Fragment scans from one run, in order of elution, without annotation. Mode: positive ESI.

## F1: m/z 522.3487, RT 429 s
strong (>30%): 184.0712
medium (5-30%): 104.1097 123.1150 129.1181 155.0082 181.1203 184.0424 185.0763 353.3017 522.3524

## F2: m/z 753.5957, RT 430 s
strong (>30%): 359.2910
medium (5-30%): 135.1170 149.1311 163.1464 177.1628 195.1352 249.1819 323.2696 341.2802 360.2943

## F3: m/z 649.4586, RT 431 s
strong (>30%): 649.4594
medium (5-30%): 173.1005 295.2249 315.2350 335.2245 337.2322 349.2372 353.2614 647.4421 647.4843

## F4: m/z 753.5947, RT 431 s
strong (>30%): 359.2912
medium (5-30%): 135.1152 149.1311 163.1461 195.1373 209.1524 249.1825 323.2716 341.2802 360.2949

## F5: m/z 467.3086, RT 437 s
strong (>30%): 317.2400 467.3066
medium (5-30%): 137.0629 172.0376 194.1252 318.2461
weak (<5%): 84.0389 149.1256 213.0857 235.1398

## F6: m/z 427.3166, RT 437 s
strong (>30%): 151.0757 191.1050
medium (5-30%): 135.0793 135.1175 152.0762 175.1089 191.0686 205.1213
weak (<5%): 147.1235 217.1175

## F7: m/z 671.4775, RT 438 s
strong (>30%): 319.2209
medium (5-30%): 320.2267 375.2466 376.2514
weak (<5%): 252.1950

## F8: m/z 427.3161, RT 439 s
strong (>30%): 151.0733
medium (5-30%): 105.0687 123.0765 152.0759 159.1137 176.0797 177.0898 191.1007 205.1173
weak (<5%): 81.0695

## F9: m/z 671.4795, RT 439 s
strong (>30%): 319.2209 375.2475
medium (5-30%): 252.1890 319.1706 320.2249 346.2683 376.2522

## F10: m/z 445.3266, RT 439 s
strong (>30%): 151.0726 191.1057
medium (5-30%): 95.0844 152.0775 163.1084 205.1200
weak (<5%): 107.0853 109.1006 133.0977 144.1010

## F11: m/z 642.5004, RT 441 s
strong (>30%): 319.2203 346.2677
medium (5-30%): 347.2725
weak (<5%): 320.2241

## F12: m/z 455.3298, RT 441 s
strong (>30%): 115.0347 455.3310
weak (<5%): 86.0945 95.0863 100.0753 120.0896 124.0376 169.0036 224.1940 426.3489

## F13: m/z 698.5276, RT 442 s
strong (>30%): 346.2675
medium (5-30%): 347.2698 375.2473
weak (<5%): 376.2511

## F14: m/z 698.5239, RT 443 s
strong (>30%): 346.2679
medium (5-30%): 347.2694 375.2469
weak (<5%): 376.2482

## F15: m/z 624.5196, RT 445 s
strong (>30%): 323.2521 622.0231
medium (5-30%): 324.2556 477.9932 539.9998
weak (<5%): 393.9664 475.9844 621.9132

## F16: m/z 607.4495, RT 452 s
strong (>30%): 337.2299 607.4461
medium (5-30%): 79.0512 124.0371 125.0909 133.0991 165.0900 338.2307 408.3335 605.3906

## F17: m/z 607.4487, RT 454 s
strong (>30%): 337.2322 607.4501
medium (5-30%): 293.2051 338.2366
weak (<5%): 165.0877 321.2350

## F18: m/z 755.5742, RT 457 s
strong (>30%): 457.3238
medium (5-30%): 137.0222 138.0614 184.0735 321.2364 456.3112 458.3282 459.3318
weak (<5%): 136.0487 177.0525

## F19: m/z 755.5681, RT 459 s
strong (>30%): 457.3271
medium (5-30%): 157.0932 293.2157 321.2419 322.2280 325.2360 377.2665 445.2237 456.3247 458.3248

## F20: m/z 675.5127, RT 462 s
strong (>30%): 321.2357 322.2676 377.2607
medium (5-30%): 319.2175 323.2772 377.2116 378.2656
weak (<5%): 321.1925 530.4169 673.4233

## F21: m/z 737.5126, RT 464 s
strong (>30%): 377.2617 378.2659 379.2687
medium (5-30%): 263.2383 337.2748 380.2699 381.3003 382.2376 382.2664 383.2604

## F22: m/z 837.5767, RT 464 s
strong (>30%): 377.2589 485.3168 485.3427
medium (5-30%): 377.2241 378.2636 481.2979 481.3606 483.3086 483.3786 486.3247

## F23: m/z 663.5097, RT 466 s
strong (>30%): 377.2622
medium (5-30%): 309.2375 310.2414 378.2661

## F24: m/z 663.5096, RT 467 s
strong (>30%): 377.2618
medium (5-30%): 309.2354 378.2674
weak (<5%): 379.2720

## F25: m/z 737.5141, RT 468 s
strong (>30%): 377.2623 378.2657 379.2688 380.2742
medium (5-30%): 263.2357 337.2733 381.2753 411.1997
weak (<5%): 245.2286 379.2165

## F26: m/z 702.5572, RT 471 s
strong (>30%): 348.2831 377.2621
medium (5-30%): 349.2897 378.2665

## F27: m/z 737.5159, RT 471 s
strong (>30%): 377.2651 378.2663 379.2699 380.2764
medium (5-30%): 121.1025 263.2324 337.2677 379.2136 409.2017 411.1950

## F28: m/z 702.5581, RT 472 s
strong (>30%): 348.2835 377.2607
medium (5-30%): 349.2850 378.2648
weak (<5%): 350.2882

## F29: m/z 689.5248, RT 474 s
strong (>30%): 377.2619
medium (5-30%): 331.2226 335.2521 378.2648
weak (<5%): 332.2285 348.2801 363.2495

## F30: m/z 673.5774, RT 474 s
strong (>30%): 348.2820
medium (5-30%): 321.2406 323.1920 349.2881 358.3001 377.2677
weak (<5%): 318.2140 347.2524

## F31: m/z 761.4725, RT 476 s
strong (>30%): 761.4742
medium (5-30%): 136.0735 184.0709 664.4235
weak (<5%): 259.1964 285.1151 538.4330 583.3328 665.4374 717.4376

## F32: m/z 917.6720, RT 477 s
strong (>30%): 470.3344 471.3359
medium (5-30%): 471.2739 472.3383
weak (<5%): 277.2103 462.2655 473.3295

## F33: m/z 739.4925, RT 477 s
strong (>30%): 120.0789 233.1627 263.1344 459.3513
medium (5-30%): 116.0692 261.1554 346.2777 364.2766 460.3555 477.3637

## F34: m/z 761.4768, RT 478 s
strong (>30%): 761.4771
medium (5-30%): 184.0732 664.4277 717.4511
weak (<5%): 151.0738 429.3176 486.2579 618.4224 665.4221 675.4591

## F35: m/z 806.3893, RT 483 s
strong (>30%): 806.3893
medium (5-30%): 143.1036 146.9863 184.0706 233.1435 244.1320 245.1352 347.2323 455.3080 497.2794

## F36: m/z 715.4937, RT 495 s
strong (>30%): 86.0972 120.0782 263.1375 435.3542
medium (5-30%): 233.1580 261.1573 264.1362 361.2679 436.3588 453.3610

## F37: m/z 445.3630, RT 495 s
strong (>30%): 165.0891
medium (5-30%): 137.0939 138.0963 166.0924
weak (<5%): 163.0726

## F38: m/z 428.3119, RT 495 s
strong (>30%): 120.0802
medium (5-30%): 103.0505 121.0863 131.0476 149.0598 149.0976 166.0852 167.0859 177.0918 324.3224

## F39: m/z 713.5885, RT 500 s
strong (>30%): 247.2403 265.2494 339.2868
medium (5-30%): 95.0839 135.1179 165.1656 248.2435 266.2526 340.2926 357.2943

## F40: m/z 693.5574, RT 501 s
strong (>30%): 337.2707 379.2813
medium (5-30%): 338.2738 380.2881

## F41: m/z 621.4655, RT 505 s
strong (>30%): 337.2328 540.0067 621.4638
medium (5-30%): 338.2365 393.9688 455.9882 475.9938 477.9890 478.9778 558.0177

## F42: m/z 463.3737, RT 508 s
strong (>30%): 165.0890
medium (5-30%): 149.0950 166.0943 175.1052 177.0849 189.1216 191.1035 203.1063 205.1187 427.3577

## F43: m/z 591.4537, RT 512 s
strong (>30%): 293.2054 591.4554
medium (5-30%): 321.2363 322.2405
weak (<5%): 91.0506 131.0837 143.0803 235.1997 294.2074 571.4233

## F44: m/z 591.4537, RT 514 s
strong (>30%): 293.2050 591.4524
medium (5-30%): 294.2054 321.2344 322.2394
weak (<5%): 121.1011 149.0981 163.1085 323.2452 589.4164

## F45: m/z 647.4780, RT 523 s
strong (>30%): 337.2317
medium (5-30%): 143.0535 151.1451 333.2340 338.2318 645.4594 647.4835
weak (<5%): 261.1442 395.1778 644.4887

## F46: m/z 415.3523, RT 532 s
strong (>30%): 151.0731 191.1051
medium (5-30%): 123.0783 152.0761 177.0856
weak (<5%): 163.1059 165.0925 190.0993 205.1208

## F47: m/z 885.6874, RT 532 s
strong (>30%): 454.3368
medium (5-30%): 184.0728 190.1214 313.2711 385.2724 386.2670 425.2482 455.3392 456.3434 505.2185

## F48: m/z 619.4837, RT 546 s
strong (>30%): 540.0016
medium (5-30%): 331.9455 351.9405 393.9680 398.9629 415.9618 455.9803 477.9949 557.9976 617.4667

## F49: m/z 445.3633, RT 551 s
strong (>30%): 165.0894
medium (5-30%): 109.1002 149.0940 164.0802 166.0935 177.0872 191.1046 203.1054 205.1218 231.1373

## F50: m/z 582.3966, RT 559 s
strong (>30%): 299.1357
medium (5-30%): 165.0880 221.1468 286.1267 300.1381
weak (<5%): 107.0846 175.1459 197.1286 211.1436 227.1169

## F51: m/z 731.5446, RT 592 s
strong (>30%): 282.2756 554.5110
medium (5-30%): 175.1285 264.2726 272.2593 300.2926 355.2624 555.5163 572.5236 573.5258

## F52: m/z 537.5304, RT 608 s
strong (>30%): 282.2772 283.2772
medium (5-30%): 281.2894 299.3028
weak (<5%): 284.2760

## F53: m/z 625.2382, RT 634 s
strong (>30%): 622.0236 623.0331
medium (5-30%): 457.3153
weak (<5%): 309.2285 477.9728 557.2484 621.8947 622.9443

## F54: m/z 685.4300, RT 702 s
strong (>30%): 685.4294
weak (<5%): 117.0893 135.0061 177.0706 200.9545 216.9149 312.2477 316.9933 320.9807 351.0196

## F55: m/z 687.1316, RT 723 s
strong (>30%): 685.4279
medium (5-30%): 117.0925 186.1255 216.9203 560.4998
weak (<5%): 135.0029 175.1307 226.9502 505.3266

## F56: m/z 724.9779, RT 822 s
strong (>30%): 701.9625 703.9530
medium (5-30%): 250.9357 582.0160 602.0225 681.9510 683.9514 702.9741 711.9584 724.9816

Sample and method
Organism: Mus musculus
Mass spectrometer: maXis
Preparation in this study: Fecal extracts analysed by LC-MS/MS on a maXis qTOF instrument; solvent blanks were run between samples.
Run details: time: before antibiotics; treatment: antibiotics (ampicillin, vancomycin, neomycin, metronidazole) and bile acid gavage; material: feces; method: maXis qTOF, LC-MS/MS
Data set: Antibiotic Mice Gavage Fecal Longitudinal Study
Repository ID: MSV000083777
